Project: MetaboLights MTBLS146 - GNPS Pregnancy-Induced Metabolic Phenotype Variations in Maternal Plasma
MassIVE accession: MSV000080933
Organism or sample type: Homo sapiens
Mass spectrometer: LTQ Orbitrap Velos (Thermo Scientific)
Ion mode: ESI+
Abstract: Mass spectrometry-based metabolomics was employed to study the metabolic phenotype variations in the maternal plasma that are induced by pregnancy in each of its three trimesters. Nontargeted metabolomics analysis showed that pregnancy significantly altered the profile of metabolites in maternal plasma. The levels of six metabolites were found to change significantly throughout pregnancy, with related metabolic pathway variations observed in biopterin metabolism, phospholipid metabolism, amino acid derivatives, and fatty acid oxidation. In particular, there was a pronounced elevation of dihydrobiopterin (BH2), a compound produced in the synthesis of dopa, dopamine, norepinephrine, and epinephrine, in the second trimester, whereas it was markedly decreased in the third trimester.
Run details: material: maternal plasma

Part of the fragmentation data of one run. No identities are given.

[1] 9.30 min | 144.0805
84.0678 38
85.0276 2
86.0968 2
88.0928 10
98.1189 55
99.0646 8
100.0238 18
101.0567 4
102.0337 5
111.0932 57
112.0893 100
113.1258 2
116.1469 32
117.0883 34
126.1113 48
127.1428 26
136.9063 3

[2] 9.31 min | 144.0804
83.1012 3
84.0424 55
85.0844 5
86.1075 10
88.0182 10
100.0719 10
101.0778 44
102.0997 8
103.1252 3
111.1185 18
112.1153 100
113.0387 7
114.0912 5
115.1299 10
117.1578 73
118.1229 10
126.0520 36
127.1152 43
129.0398 2

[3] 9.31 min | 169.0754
85.0328 6
92.0127 2
101.1005 2
109.1405 26
111.1051 19
123.1022 38
125.1529 22
127.0855 8
136.0327 2
137.0931 100
140.0996 2
141.1263 19
151.0916 58

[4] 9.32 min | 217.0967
144.8178 100
146.0938 3
156.1378 6
171.1319 71
173.1246 61
188.0719 13
200.0696 7

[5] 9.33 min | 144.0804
84.0574 15
88.1142 18
100.0465 8
101.0926 26
112.1402 47
112.9527 4
115.0946 15
117.0132 94
126.0321 23
127.1521 100
128.1390 20

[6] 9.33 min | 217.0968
146.1079 4
156.1284 7
171.1284 100
173.1299 86
188.0768 19
200.1038 10

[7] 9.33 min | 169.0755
85.0452 5
93.0739 3
107.1155 4
109.1382 14
123.1034 38
126.1186 4
133.0820 4
136.9782 100
138.1394 5
141.1355 26
142.1035 3
151.1268 58
154.1997 5

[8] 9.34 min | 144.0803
99.0810 8
100.0555 13
101.0562 22
103.0571 4
113.9306 6
117.1425 100
118.1511 22

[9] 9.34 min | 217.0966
145.9666 4
156.0892 7
171.1385 100
173.1250 84
188.1028 18
200.0569 10

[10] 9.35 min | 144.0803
85.0998 2
99.0192 26
101.0620 10
112.9232 4
115.1060 3
117.0858 26
127.0323 100
128.0120 7

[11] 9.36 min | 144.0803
84.0898 37
85.0760 16
99.9846 4
112.1120 24
115.0968 23
117.1344 68
118.0981 32
127.1680 100
128.1517 47

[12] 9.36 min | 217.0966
132.1745 12
146.1505 3
156.0795 8
171.1176 100
173.1041 88
188.0687 20
200.0868 9

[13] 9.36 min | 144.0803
85.0315 6
99.1076 33
100.9653 12
113.0227 6
115.0719 3
117.0758 13
118.1419 8
127.0484 100
128.1227 6
130.0360 3

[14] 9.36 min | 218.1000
133.1623 3
144.1774 57
145.1341 100
171.1330 10
172.1601 25
173.1568 11
174.1658 23
189.0992 4
201.1440 3

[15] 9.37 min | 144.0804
100.0493 11
102.0955 17
111.1431 5
112.1277 61
112.9931 21
115.1328 26
117.1112 100
117.9072 35
127.0696 98
127.9512 17

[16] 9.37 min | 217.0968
130.1235 3
132.1491 14
145.1107 2
146.0879 4
156.0598 8
171.1057 100
173.1041 93
188.0563 20
200.0362 11

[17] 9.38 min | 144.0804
85.0919 3
99.0797 30
100.9833 11
113.1359 6
115.0756 2
117.1016 8
118.1309 10
127.0589 100
128.1382 2

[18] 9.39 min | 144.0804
58.0503 6
72.0383 18
85.0880 27
101.0545 100
103.0630 10
114.9769 25
125.9784 13
129.1726 10

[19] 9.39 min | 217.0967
130.1696 4
146.1201 4
156.1186 7
171.1263 100
173.1160 87
188.0627 17
200.0888 10

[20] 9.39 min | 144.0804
85.0717 2
99.1215 34
100.9946 16
101.9995 2
114.9919 6
117.0926 9
118.1125 5
127.0473 100
128.1369 4

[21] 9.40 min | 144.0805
99.1167 18
100.0760 6
101.0434 54
112.1332 100
113.0633 20
114.9510 6
116.0428 22
117.1325 85
118.1505 19
128.1675 3

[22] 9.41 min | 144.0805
85.0603 2
99.0855 23
101.0638 17
113.0199 3
114.0788 3
115.0944 5
117.0967 7
118.1523 4
127.0641 100
128.0915 3

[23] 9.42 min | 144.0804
85.1045 8
88.0923 3
97.0782 3
99.1002 31
100.0049 6
100.9781 67
111.9276 84
112.9895 19
114.0093 4
115.0238 19
118.1578 45
126.1048 24
127.1058 100
127.9641 8
129.0889 10

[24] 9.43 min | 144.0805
80.1162 9
89.0848 2
99.1365 42
100.0242 16
101.0499 60
102.0971 9
103.0972 14
112.1366 100
113.0322 4
115.0494 35
121.1357 9
126.1473 47
128.0837 17
129.0619 8
135.0875 8

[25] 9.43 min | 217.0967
130.1405 3
132.1397 13
145.1144 3
146.0984 4
156.0874 7
171.0795 100
173.0969 88
185.1696 3
188.0486 18
198.1834 2
199.0799 3
200.0630 10

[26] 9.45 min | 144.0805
71.0790 4
84.0673 35
99.0663 36
100.0645 10
101.0375 35
109.1372 4
112.0676 56
114.1292 3
115.0515 8
117.1281 19
118.0940 4
126.0638 23
127.0729 100

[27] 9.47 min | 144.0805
84.1109 28
85.0657 4
98.0970 37
99.0658 26
100.0602 9
101.0102 47
103.0268 4
112.0965 62
113.0712 4
114.0090 4
115.0804 6
116.1015 24
117.1492 13
127.0819 100
129.1627 4

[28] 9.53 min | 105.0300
75.1040 5
77.0507 100
86.0569 6
87.0521 32

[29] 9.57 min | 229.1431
101.1306 3
111.1037 7
129.1041 33
141.1181 4
147.0802 40
183.0683 3
185.1471 3
187.1815 3
193.1341 11
197.0553 6
201.0962 5
211.1591 100

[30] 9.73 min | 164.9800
122.1048 3
132.9417 100
135.0123 2
136.1176 63
137.0891 19
147.0778 8

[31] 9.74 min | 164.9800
122.1347 3
123.1257 2
132.9948 79
136.0823 100
137.0887 30
147.0822 8

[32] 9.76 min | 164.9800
122.1243 3
123.1120 2
132.9920 81
134.9972 2
136.0836 100
137.0836 29
147.0888 6

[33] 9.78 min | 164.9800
119.0989 2
122.1497 4
123.1160 3
132.9450 100
135.1030 2
136.1051 87
137.0774 30
147.1802 10

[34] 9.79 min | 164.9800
122.1596 4
133.0112 100
136.1478 73
137.1095 22
147.0909 9

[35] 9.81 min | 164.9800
122.1186 4
123.1097 2
132.9882 100
136.1093 44
137.1180 17
147.0877 8

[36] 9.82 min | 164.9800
119.1488 2
122.1451 3
123.1219 3
132.9800 100
136.0946 29
137.1037 13
147.0977 8

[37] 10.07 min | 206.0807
118.0970 5
130.0982 6
146.0752 4
160.1098 68
170.0788 4
173.9646 11
188.0429 100

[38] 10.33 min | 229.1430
88.0743 4
101.1294 2
111.0747 6
129.1024 38
141.1589 4
147.0701 40
183.0439 3
185.1303 3
187.1694 7
193.1154 12
197.0679 6
199.1258 2
201.2035 3
211.1360 100
212.1395 2

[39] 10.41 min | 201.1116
88.1109 3
111.0660 27
129.0538 88
145.0918 4
147.0319 7
155.0894 3
157.0164 3
158.1177 3
159.1462 4
165.1740 2
169.0309 6
173.1365 8
183.1147 100
184.1155 2
186.0433 2

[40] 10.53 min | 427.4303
357.4357 5
395.4681 100
413.4368 7

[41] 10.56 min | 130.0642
85.0421 43
86.0446 34
87.0158 100
90.0007 3
101.0791 22
103.1078 6
112.0976 96
113.1232 10

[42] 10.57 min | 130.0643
84.0837 100
85.1204 11
86.0914 10
87.0601 36
95.0436 2
98.1203 17
101.1290 5
112.1376 19

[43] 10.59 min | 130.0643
57.9303 7
60.0326 3
73.0664 2
85.0682 40
87.0055 100
98.1357 42
99.1330 14
101.1177 17
103.1213 11
114.1012 3

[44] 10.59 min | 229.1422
101.1337 2
111.0859 6
129.1027 38
141.1560 4
147.0311 43
169.1021 2
173.1102 3
183.0721 2
186.0749 2
187.1762 7
193.2253 14
197.0732 5
201.1674 3
211.1467 100

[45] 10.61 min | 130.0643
84.0989 100
85.0623 22
86.1060 27
87.0245 58
98.0986 29
99.1380 8
101.1068 9
112.1049 29
113.0171 13

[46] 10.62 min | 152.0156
94.1225 7
117.1295 7
120.1395 76
124.1587 100
125.1150 56
135.1328 37

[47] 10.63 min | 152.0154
88.0340 3
92.1155 20
109.0238 3
110.1461 13
119.1581 5
120.0205 24
122.1569 4
123.1555 16
124.1507 100
125.0995 19
133.1083 3
135.1384 6
138.0286 4

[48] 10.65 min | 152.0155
71.9945 10
81.1003 3
93.1140 19
96.1107 5
119.0515 4
120.0763 30
124.1006 100
133.1266 3
137.0669 12

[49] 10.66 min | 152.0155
92.0894 43
93.0898 16
98.0823 3
102.0895 4
110.1355 35
111.0849 29
117.0901 3
120.0502 51
124.0722 76
134.1291 100
135.1809 5
138.1051 24

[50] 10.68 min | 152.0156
69.0100 3
81.0778 9
96.1252 35
106.1388 9
109.0983 6
118.1291 14
120.0667 42
121.0719 8
123.0975 24
124.1518 100
125.1431 37
134.1467 78

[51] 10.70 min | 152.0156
58.0647 2
68.0837 3
70.9683 4
72.1054 9
93.0780 7
95.9925 6
105.1435 8
107.0936 3
108.1248 35
109.0504 28
110.1300 44
119.0972 6
120.1277 57
121.1628 9
123.0832 9
124.1284 87
125.0376 30
132.9795 5
134.0969 100
137.1382 17

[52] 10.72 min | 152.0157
58.0680 12
95.1148 12
96.0939 5
106.0401 3
107.1034 6
109.0693 46
110.1392 37
111.0733 42
115.9304 3
119.0965 7
120.1229 43
122.0594 10
124.0767 100
130.1468 4
134.1445 71
134.9759 15
137.1242 20
138.1359 10
139.0634 2

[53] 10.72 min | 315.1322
255.2444 10
256.2567 2
269.2750 3
287.2574 66
297.2273 100

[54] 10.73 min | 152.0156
79.9039 2
82.1116 9
84.0456 4
92.0464 11
97.0579 3
120.1455 52
121.0991 3
122.0080 13
125.1504 49
133.1149 21
134.1501 100
136.0758 13
137.1389 18

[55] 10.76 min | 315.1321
153.1349 2
255.2412 13
256.2161 4
269.1997 3
287.1834 66
287.8667 3
297.1945 100

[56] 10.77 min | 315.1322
153.1711 3
255.2472 16
256.2065 4
269.2222 3
287.2133 70
297.1733 100
297.7742 4

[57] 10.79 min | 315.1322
153.1585 2
255.1783 14
256.2121 3
269.1538 3
287.2052 68
297.1791 100

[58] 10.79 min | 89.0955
57.0587 100
59.0671 86
60.0923 12
61.9941 17
72.8970 4
75.0925 14
77.0723 7

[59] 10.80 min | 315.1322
255.2341 12
256.2186 3
269.1904 4
287.2151 58
297.1797 100

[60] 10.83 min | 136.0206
77.0237 3
90.0828 10
91.1208 56
91.9717 8
98.0881 2
103.0270 7
104.0857 9
105.1265 9
107.0834 100
109.0953 35
117.0805 3
119.1615 23
120.1053 4
125.1212 7
126.0735 2

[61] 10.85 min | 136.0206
81.1022 2
88.0067 4
91.0637 51
91.9867 8
94.1302 17
104.0498 8
107.1101 100
108.1486 61
109.1019 45
115.0792 3
117.1506 10
121.0449 2
133.1388 10

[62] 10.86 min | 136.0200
79.0563 9
81.0778 4
89.0522 4
91.1168 31
92.1100 5
93.0442 26
104.1223 3
105.1374 2
107.0492 100
108.0284 49
109.0692 5
117.0779 4
118.0807 8
119.1477 14
121.1435 5
125.0192 2

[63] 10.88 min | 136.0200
91.0935 24
92.1021 7
103.0007 3
105.1289 5
107.1166 100
109.1460 19
118.1183 7
125.0627 7
